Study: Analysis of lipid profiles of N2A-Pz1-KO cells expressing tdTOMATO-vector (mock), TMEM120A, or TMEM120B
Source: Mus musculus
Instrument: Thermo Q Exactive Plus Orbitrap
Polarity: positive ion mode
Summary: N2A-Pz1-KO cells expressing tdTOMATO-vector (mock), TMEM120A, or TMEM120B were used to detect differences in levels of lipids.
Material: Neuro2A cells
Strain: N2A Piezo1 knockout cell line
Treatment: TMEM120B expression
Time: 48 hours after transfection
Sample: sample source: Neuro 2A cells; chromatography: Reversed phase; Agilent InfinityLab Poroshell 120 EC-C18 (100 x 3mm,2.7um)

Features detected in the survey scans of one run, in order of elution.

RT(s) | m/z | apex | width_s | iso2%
811 | 461.3659 | 2.2e5 | 8 | -
811 | 696.5185 | 1.3e5 | 5 | -
811 | 383.3299 | 1.0e5 | 15 | -
811 | 425.3980 | 9.9e4 | 9 | -
811 | 607.5553 | 8.8e4 | 4 | -
811 | 617.5855 | 8.3e4 | 11 | -
811 | 830.5655 | 6.5e5 | 12 | -
811 | 730.5735 | 4.4e5 | 9 | -
811 | 812.5184 | 2.5e5 | 7 | -
811 | 911.6394 | 2.3e5 | 9 | -
811 | 780.5889 | 1.6e5 | 9 | -
811 | 403.2318 | 1.5e5 | 17 | -
811 | 750.0627 | 1.2e5 | 2 | -
811 | 353.1740 | 1.1e5 | 11 | -
811 | 889.4516 | 1.0e5 | 6 | -
811 | 600.5339 | 1.0e5 | 6 | -
811 | 383.3987 | 7.8e4 | 11 | -
811 | 895.6117 | 7.2e4 | 6 | -
812 | 763.3105 | 5.8e5 | 7 | -
812 | 633.5811 | 3.9e5 | 10 | -
812 | 868.6411 | 3.8e5 | 10 | -
812 | 768.2661 | 2.5e5 | 6 | -
812 | 804.6088 | 2.4e5 | 6 | -
812 | 838.6506 | 1.4e5 | 8 | -
812 | 441.2967 | 1.1e5 | 7 | -
812 | 465.3915 | 1.0e5 | 9 | -
812 | 437.4342 | 7.6e4 | 5 | -
812 | 566.5497 | 1.6e5 | 9 | -
812 | 360.3229 | 1.6e5 | 15 | -
812 | 486.4509 | 1.4e5 | 12 | -
812 | 821.5876 | 1.4e5 | 10 | -
813 | 582.4718 | 5.5e5 | 7 | -
813 | 851.2955 | 2.9e5 | 7 | -
813 | 845.6441 | 2.3e5 | 9 | -
813 | 626.4406 | 1.7e5 | 9 | -
813 | 429.3719 | 1.2e5 | 11 | -
813 | 548.5030 | 9.1e4 | 10 | -
813 | 310.3097 | 8.6e4 | 3 | -
813 | 679.3400 | 6.9e4 | 4 | -
813 | 877.6145 | 2.1e5 | 11 | -
813 | 857.5851 | 1.4e5 | 7 | -
813 | 884.6173 | 1.3e5 | 5 | -
813 | 787.5064 | 1.2e5 | 9 | -
813 | 625.9672 | 1.2e5 | 6 | -
813 | 778.5574 | 9.9e4 | 7 | -
813 | 451.4503 | 7.3e4 | 5 | -
814 | 788.5182 | 6.2e5 | 9 | -
814 | 497.5032 | 5.3e5 | 7 | -
814 | 725.5297 | 3.3e5 | 9 | -
814 | 821.6727 | 2.1e5 | 6 | -
814 | 802.5938 | 1.7e5 | 8 | -
814 | 919.6249 | 1.6e5 | 8 | -
814 | 788.6142 | 1.5e5 | 11 | -
814 | 683.2923 | 1.4e5 | 8 | -
814 | 830.5873 | 1.3e5 | 13 | -
814 | 566.9116 | 1.3e5 | 7 | -
814 | 870.2183 | 1.3e5 | 4 | -
814 | 554.4770 | 1.2e5 | 7 | -
814 | 424.4503 | 9.7e4 | 9 | -
814 | 892.3197 | 5.4e5 | 7 | -
814 | 858.5998 | 2.0e5 | 10 | -
814 | 877.3202 | 1.9e5 | 5 | -
814 | 454.4611 | 1.3e5 | 7 | -
814 | 658.5242 | 1.2e5 | 11 | -
814 | 813.5222 | 1.0e5 | 6 | -
814 | 472.4353 | 8.3e4 | 11 | -
814 | 313.2728 | 7.2e4 | 5 | -
815 | 722.5853 | 2.2e5 | 9 | -
815 | 634.5840 | 2.1e5 | 10 | -
815 | 746.0608 | 1.8e5 | 5 | -
815 | 819.6935 | 1.5e5 | 6 | -
816 | 796.5818 | 6.1e5 | 8 | -
816 | 826.5937 | 3.0e5 | 7 | -
816 | 632.5086 | 2.8e5 | 10 | -
816 | 363.3225 | 2.5e5 | 8 | -
816 | 583.4754 | 2.2e5 | 6 | -
816 | 868.6043 | 1.4e5 | 7 | -
816 | 758.0606 | 1.2e5 | 8 | -
816 | 846.6468 | 8.1e4 | 6 | -
816 | 432.8846 | 7.3e4 | 7 | -
816 | 434.3103 | 7.0e4 | 5 | -
816 | 893.3234 | 1.7e5 | 8 | -
816 | 659.5964 | 1.5e5 | 11 | -
816 | 713.5719 | 1.3e5 | 8 | -
816 | 822.6759 | 1.1e5 | 5 | -
816 | 781.5910 | 7.4e4 | 4 | -
817 | 844.6410 | 4.4e5 | 9 | -
817 | 650.5108 | 2.7e5 | 9 | -
817 | 936.6515 | 2.5e5 | 10 | -
817 | 788.5954 | 1.7e5 | 9 | -
817 | 1192.8001 | 1.6e5 | 4 | -
817 | 835.2718 | 1.2e5 | 5 | -
817 | 729.6064 | 1.5e5 | 7 | -
817 | 700.5264 | 1.5e5 | 7 | -
817 | 848.6359 | 9.7e4 | 5 | -
817 | 815.9912 | 9.3e4 | 6 | -
818 | 750.5686 | 2.9e5 | 2 | -
818 | 771.5964 | 1.6e5 | 3 | -
818 | 463.3450 | 1.3e5 | 11 | -
818 | 937.6557 | 1.3e5 | 8 | -
818 | 708.5798 | 1.2e5 | 7 | -
819 | 759.0703 | 5.0e5 | 6 | -
819 | 778.5362 | 1.9e5 | 8 | -
819 | 1130.8597 | 9.5e4 | 3 | -
819 | 633.4255 | 5.3e5 | 4 | -
819 | 759.9107 | 1.7e5 | 8 | -
820 | 795.5556 | 2.6e5 | 13 | -
820 | 818.6373 | 2.0e5 | 3 | -
820 | 771.0666 | 1.6e5 | 4 | -
820 | 974.7477 | 1.6e5 | 4 | -
820 | 751.0727 | 1.6e5 | 4 | -
820 | 752.5791 | 6.7e5 | 7 | -
820 | 1138.3535 | 1.4e5 | 5 | -
821 | 730.5367 | 6.8e5 | 9 | -
821 | 799.6025 | 4.8e5 | 18 | -
821 | 692.5226 | 4.6e5 | 8 | -
821 | 728.6022 | 3.3e5 | 8 | -
821 | 798.5394 | 2.9e5 | 10 | -
821 | 822.5988 | 2.7e5 | 10 | -
821 | 842.6231 | 5.6e5 | 8 | -
821 | 747.5985 | 5.3e5 | 12 | -
821 | 760.9119 | 1.5e5 | 5 | -
822 | 861.6675 | 3.0e5 | 17 | -
822 | 1151.3617 | 3.0e5 | 7 | -
822 | 773.0789 | 2.9e5 | 5 | -
822 | 762.2554 | 1.5e5 | 4 | -
822 | 802.5937 | 2.0e5 | 4 | -
823 | 1196.8227 | 4.4e5 | 10 | -
823 | 786.0862 | 2.9e5 | 6 | -
823 | 756.5892 | 2.2e5 | 7 | -
823 | 388.3412 | 1.7e5 | 9 | -
823 | 560.5004 | 4.2e5 | 9 | -
823 | 625.6231 | 2.7e5 | 10 | -
823 | 835.6874 | 2.5e5 | 17 | -
823 | 760.9716 | 2.0e5 | 6 | -
823 | 760.8660 | 2.0e5 | 7 | -
824 | 1164.8725 | 2.8e5 | 6 | -
824 | 495.4399 | 2.3e5 | 8 | -
824 | 819.6076 | 3.8e5 | 7 | -
824 | 343.1532 | 3.3e5 | 21 | -
824 | 448.3493 | 1.6e5 | 10 | -
824 | 607.3898 | 1.2e5 | 5 | -
824 | 308.2787 | 9.4e4 | 3 | -
825 | 778.5932 | 4.3e5 | 15 | -
825 | 639.6387 | 2.4e5 | 10 | -
825 | 360.1796 | 2.3e5 | 29 | -
825 | 846.2774 | 2.2e5 | 10 | -
825 | 862.6709 | 1.8e5 | 15 | -
825 | 873.7038 | 6.3e5 | 10 | -
825 | 745.6208 | 4.6e5 | 8 | -
825 | 664.5265 | 2.5e5 | 13 | -
825 | 765.5990 | 2.1e5 | 10 | -
825 | 760.8131 | 1.6e5 | 10 | -
825 | 823.6036 | 1.6e5 | 10 | -
826 | 786.3151 | 3.0e5 | 12 | -
826 | 764.6139 | 1.4e5 | 5 | -
826 | 492.4037 | 1.4e5 | 6 | -
826 | 818.6048 | 6.7e5 | 12 | -
826 | 1165.3745 | 2.2e5 | 5 | -
826 | 800.6031 | 1.9e5 | 7 | -
826 | 403.2317 | 1.9e5 | 7 | -
826 | 577.4975 | 1.8e5 | 12 | -
826 | 478.3882 | 1.6e5 | 7 | -
826 | 819.6584 | 1.6e5 | 4 | -
826 | 626.6258 | 1.3e5 | 3 | -
827 | 462.3416 | 5.4e5 | 21 | -
827 | 863.7097 | 4.1e5 | 7 | -
827 | 531.4804 | 3.9e5 | 7 | -
827 | 813.6077 | 3.0e5 | 13 | -
827 | 801.3252 | 3.4e5 | 8 | -
827 | 766.5713 | 3.1e5 | 6 | -
827 | 613.1803 | 2.7e5 | 8 | -
827 | 721.5456 | 2.5e5 | 5 | -
827 | 759.6329 | 2.4e5 | 7 | -
827 | 759.9203 | 1.8e5 | 8 | -
828 | 874.7063 | 4.6e5 | 8 | -
828 | 797.5883 | 3.3e5 | 7 | -
828 | 399.2497 | 2.8e5 | 10 | -
828 | 764.3134 | 1.9e5 | 15 | -
828 | 777.5613 | 2.4e5 | 10 | -
829 | 371.3147 | 6.1e5 | 19 | -
829 | 933.2591 | 4.4e5 | 8 | -
829 | 690.5418 | 3.5e5 | 5 | -
829 | 870.6558 | 2.2e5 | 9 | -
829 | 591.9457 | 1.6e5 | 4 | -
830 | 773.6136 | 2.1e5 | 7 | -
830 | 858.2775 | 1.8e5 | 6 | -
830 | 806.3602 | 4.7e5 | 14 | -
830 | 362.2245 | 4.6e5 | 16 | -
830 | 779.5975 | 2.4e5 | 9 | -
830 | 781.5558 | 2.2e5 | 6 | -
830 | 366.2631 | 2.0e5 | 16 | -
831 | 703.5447 | 5.7e5 | 13 | -
831 | 304.2474 | 1.8e5 | 12 | -
831 | 372.3180 | 1.5e5 | 15 | -
831 | 461.3657 | 1.3e5 | 5 | -
831 | 564.5341 | 5.4e5 | 9 | -
831 | 804.6099 | 3.2e5 | 9 | -
831 | 814.5334 | 2.5e5 | 11 | -
831 | 750.5916 | 2.5e5 | 11 | -
831 | 950.2852 | 2.2e5 | 7 | -
832 | 821.7091 | 2.7e5 | 11 | -
832 | 791.3415 | 2.6e5 | 16 | -
832 | 799.2593 | 4.1e5 | 12 | -
832 | 848.6358 | 3.3e5 | 5 | -
832 | 869.6722 | 1.9e5 | 7 | -
833 | 448.3260 | 5.2e5 | 21 | -
833 | 860.6152 | 4.8e5 | 12 | -
833 | 776.5569 | 4.6e5 | 4 | -
833 | 557.4960 | 4.4e5 | 8 | -
833 | 538.5379 | 3.5e5 | 10 | -
833 | 890.6457 | 2.3e5 | 11 | -
833 | 870.6199 | 1.8e5 | 13 | -
833 | 808.6414 | 3.9e5 | 10 | -
833 | 782.6041 | 2.8e5 | 10 | -
833 | 844.6536 | 1.3e5 | 4 | -
834 | 864.6310 | 6.1e5 | 16 | -
834 | 949.2820 | 4.5e5 | 10 | -
834 | 818.5684 | 3.0e5 | 12 | -
834 | 309.2263 | 2.7e5 | 24 | -
834 | 332.1484 | 1.8e5 | 16 | -
834 | 822.5979 | 2.9e5 | 10 | -
834 | 638.6546 | 2.1e5 | 9 | -
834 | 765.0867 | 1.6e5 | 4 | -
834 | 791.6324 | 1.6e5 | 8 | -
835 | 861.6174 | 3.0e5 | 10 | -
835 | 472.4351 | 1.3e5 | 3 | -
836 | 834.6558 | 2.5e5 | 11 | -
836 | 807.6941 | 1.8e5 | 7 | -
836 | 741.5600 | 1.8e5 | 6 | -
836 | 777.5927 | 1.7e5 | 6 | -
836 | 603.5336 | 1.6e5 | 6 | -
836 | 388.3413 | 1.1e5 | 6 | -
836 | 880.3295 | 2.6e5 | 9 | -
836 | 776.5779 | 1.8e5 | 8 | -
836 | 790.3371 | 1.7e5 | 8 | -
836 | 480.3080 | 1.5e5 | 7 | -
836 | 686.5556 | 1.4e5 | 5 | -
837 | 678.5419 | 6.4e5 | 10 | -
837 | 379.2511 | 2.9e5 | 18 | -
837 | 452.4817 | 2.5e5 | 8 | -
837 | 777.6081 | 2.4e5 | 12 | -
837 | 624.6389 | 1.0e5 | 6 | -
837 | 847.7250 | 5.8e5 | 8 | 24
837 | 833.7084 | 4.7e5 | 6 | -
837 | 406.2793 | 1.0e5 | 4 | -
838 | 540.5343 | 6.7e5 | 9 | -
838 | 583.5117 | 3.3e5 | 7 | -
838 | 816.5500 | 2.1e5 | 10 | -
838 | 886.3096 | 2.0e5 | 4 | -
838 | 754.5354 | 1.4e5 | 6 | -
838 | 898.2492 | 3.2e5 | 7 | -
838 | 906.3546 | 2.1e5 | 7 | -
838 | 563.9150 | 1.6e5 | 6 | -
839 | 612.6394 | 4.3e5 | 6 | -
839 | 547.5165 | 3.6e5 | 6 | -
839 | 863.7191 | 1.3e5 | 5 | -
839 | 873.6389 | 3.6e5 | 10 | -
839 | 824.6140 | 3.5e5 | 4 | -
839 | 449.3294 | 1.7e5 | 18 | -
839 | 868.6022 | 1.7e5 | 2 | -
840 | 905.3511 | 4.0e5 | 8 | -
840 | 660.5398 | 3.3e5 | 11 | -
840 | 529.4607 | 2.7e5 | 13 | -
840 | 920.6353 | 1.9e5 | 16 | -
840 | 785.6236 | 1.9e5 | 6 | -
840 | 844.6380 | 4.0e5 | 9 | -
840 | 776.6324 | 2.4e5 | 10 | -
840 | 716.5576 | 2.1e5 | 12 | -
840 | 872.6716 | 1.9e5 | 8 | -
841 | 888.3245 | 4.0e5 | 10 | -
841 | 757.6369 | 2.7e5 | 4 | -
841 | 774.3151 | 2.1e5 | 8 | -
841 | 870.6545 | 1.8e5 | 5 | -
841 | 873.7402 | 1.6e5 | 3 | -
841 | 488.4664 | 1.3e5 | 12 | -
841 | 686.1993 | 3.7e5 | 10 | -
841 | 721.5566 | 3.2e5 | 11 | -
841 | 632.5232 | 3.2e5 | 3 | -
842 | 484.4505 | 4.3e5 | 9 | -
842 | 850.6516 | 3.1e5 | 7 | -
842 | 780.6097 | 1.8e5 | 13 | -
842 | 650.0041 | 1.6e5 | 5 | -
842 | 786.0922 | 1.2e5 | 4 | -
842 | 876.7229 | 2.8e5 | 6 | -
842 | 781.6150 | 1.9e5 | 7 | -
842 | 570.5082 | 1.8e5 | 8 | -
842 | 566.9115 | 1.2e5 | 7 | -
843 | 889.7350 | 6.5e5 | 13 | 21
843 | 756.6336 | 6.2e5 | 10 | -
843 | 840.6368 | 4.5e5 | 8 | -
843 | 779.1025 | 3.7e5 | 7 | -
843 | 736.6112 | 3.0e5 | 6 | -
843 | 482.5117 | 2.3e5 | 6 | -
844 | 778.5893 | 4.1e5 | 7 | -
844 | 312.3334 | 3.2e5 | 8 | -
844 | 820.5830 | 3.2e5 | 11 | -
844 | 619.5691 | 2.4e5 | 6 | -
844 | 787.1002 | 1.6e5 | 3 | -
844 | 789.3182 | 1.4e5 | 3 | -
844 | 563.9150 | 1.3e5 | 4 | -
844 | 872.6356 | 6.8e5 | 16 | -
844 | 304.2475 | 1.3e5 | 5 | -
845 | 735.6080 | 6.7e5 | 14 | -
845 | 875.7192 | 4.7e5 | 10 | -
845 | 784.6199 | 3.6e5 | 8 | -
845 | 608.5238 | 3.6e5 | 13 | -
845 | 607.3793 | 2.8e5 | 4 | -
845 | 607.3899 | 2.0e5 | 7 | -
845 | 365.3383 | 1.9e5 | 10 | -
845 | 533.8833 | 1.9e5 | 15 | -
845 | 826.5701 | 1.7e5 | 14 | -
845 | 481.5083 | 6.4e5 | 10 | -
845 | 495.2416 | 2.0e5 | 10 | -
845 | 583.5285 | 1.8e5 | 12 | -
846 | 800.1067 | 4.9e5 | 13 | -
846 | 805.3574 | 6.5e5 | 12 | -
846 | 806.6250 | 3.4e5 | 14 | -
846 | 721.5056 | 2.7e5 | 12 | -
847 | 1020.3446 | 2.1e5 | 12 | -
847 | 686.5551 | 1.7e5 | 16 | -
847 | 785.6241 | 1.2e5 | 11 | -
847 | 787.6581 | 4.8e5 | 9 | -
847 | 723.5106 | 3.1e5 | 10 | -
847 | 722.5257 | 2.7e5 | 3 | -
847 | 792.6453 | 1.9e5 | 13 | -
847 | 757.6205 | 1.7e5 | 4 | -
848 | 762.6268 | 5.7e5 | 10 | -
848 | 826.6302 | 4.1e5 | 15 | -
848 | 779.5921 | 3.5e5 | 7 | -
848 | 813.1154 | 2.6e5 | 10 | -
848 | 860.6358 | 2.6e5 | 5 | -
848 | 776.5554 | 2.4e5 | 11 | -
848 | 707.5667 | 2.3e5 | 9 | -
848 | 983.2723 | 1.8e5 | 9 | -
848 | 605.5337 | 1.3e5 | 12 | -
848 | 542.4852 | 1.2e5 | 5 | -
848 | 687.4409 | 1.9e5 | 8 | -
849 | 618.5656 | 4.9e5 | 10 | -
849 | 694.4945 | 2.2e5 | 12 | -
849 | 316.3202 | 1.2e5 | 10 | -
849 | 332.1485 | 1.1e5 | 3 | -
849 | 787.9111 | 1.1e5 | 5 | -
849 | 372.3182 | 1.0e5 | 30 | -
849 | 738.5484 | 1.8e5 | 15 | -
849 | 463.3451 | 1.2e5 | 4 | -
850 | 605.5493 | 1.8e5 | 12 | -
850 | 870.6537 | 1.6e5 | 8 | -
850 | 549.5424 | 1.6e5 | 12 | -
850 | 570.5079 | 1.0e5 | 4 | -
850 | 710.5171 | 3.0e5 | 11 | -
850 | 946.7169 | 2.4e5 | 6 | -
850 | 818.6424 | 2.4e5 | 12 | -
850 | 607.3759 | 1.7e5 | 4 | -
850 | 759.6089 | 1.3e5 | 3 | -
850 | 816.5497 | 1.3e5 | 5 | -
850 | 314.2762 | 1.2e5 | 11 | -
850 | 496.5080 | 1.2e5 | 7 | -
850 | 486.3545 | 9.3e4 | 5 | -
851 | 563.4637 | 3.1e5 | 10 | -
851 | 593.5688 | 2.7e5 | 11 | -
851 | 821.5865 | 1.7e5 | 14 | -
851 | 367.3350 | 1.5e5 | 6 | -
851 | 516.4977 | 1.4e5 | 7 | -
851 | 539.5221 | 1.1e5 | 5 | -
851 | 792.5876 | 1.1e5 | 5 | -
851 | 301.1403 | 1.1e5 | 4 | -
851 | 848.6917 | 1.1e5 | 6 | -
851 | 819.5901 | 8.3e4 | 3 | -
851 | 777.6192 | 4.1e5 | 10 | -
851 | 982.2690 | 3.9e5 | 11 | -
851 | 874.6863 | 3.5e5 | 10 | -
851 | 548.5391 | 3.4e5 | 11 | -
851 | 801.1099 | 1.5e5 | 4 | -
851 | 499.4709 | 1.4e5 | 6 | -
851 | 667.4650 | 1.0e5 | 7 | -
852 | 790.5583 | 3.6e5 | 29 | -
852 | 524.4746 | 3.3e5 | 11 | -
852 | 550.4902 | 3.2e5 | 8 | -
852 | 541.4818 | 2.5e5 | 11 | -
852 | 947.7199 | 1.5e5 | 9 | -
852 | 844.6044 | 1.4e5 | 19 | -
852 | 646.6119 | 1.4e5 | 9 | -
852 | 973.7356 | 1.3e5 | 10 | -
852 | 827.5731 | 1.0e5 | 6 | -
852 | 798.5899 | 4.8e5 | 9 | -
852 | 596.5238 | 1.6e5 | 6 | -
853 | 567.4974 | 2.3e5 | 12 | -
853 | 801.6731 | 2.1e5 | 9 | -
853 | 658.5605 | 1.8e5 | 10 | -
853 | 777.5583 | 9.5e4 | 8 | -
853 | 789.3174 | 9.0e4 | 3 | -
853 | 594.5718 | 8.8e4 | 3 | -
853 | 762.2177 | 8.0e4 | 10 | -
853 | 549.4870 | 6.3e5 | 11 | -
853 | 915.7508 | 1.9e5 | 6 | -
853 | 972.7325 | 1.8e5 | 11 | -
853 | 833.6474 | 1.4e5 | 7 | -
853 | 832.6404 | 1.3e5 | 9 | -
853 | 808.6638 | 1.1e5 | 7 | -
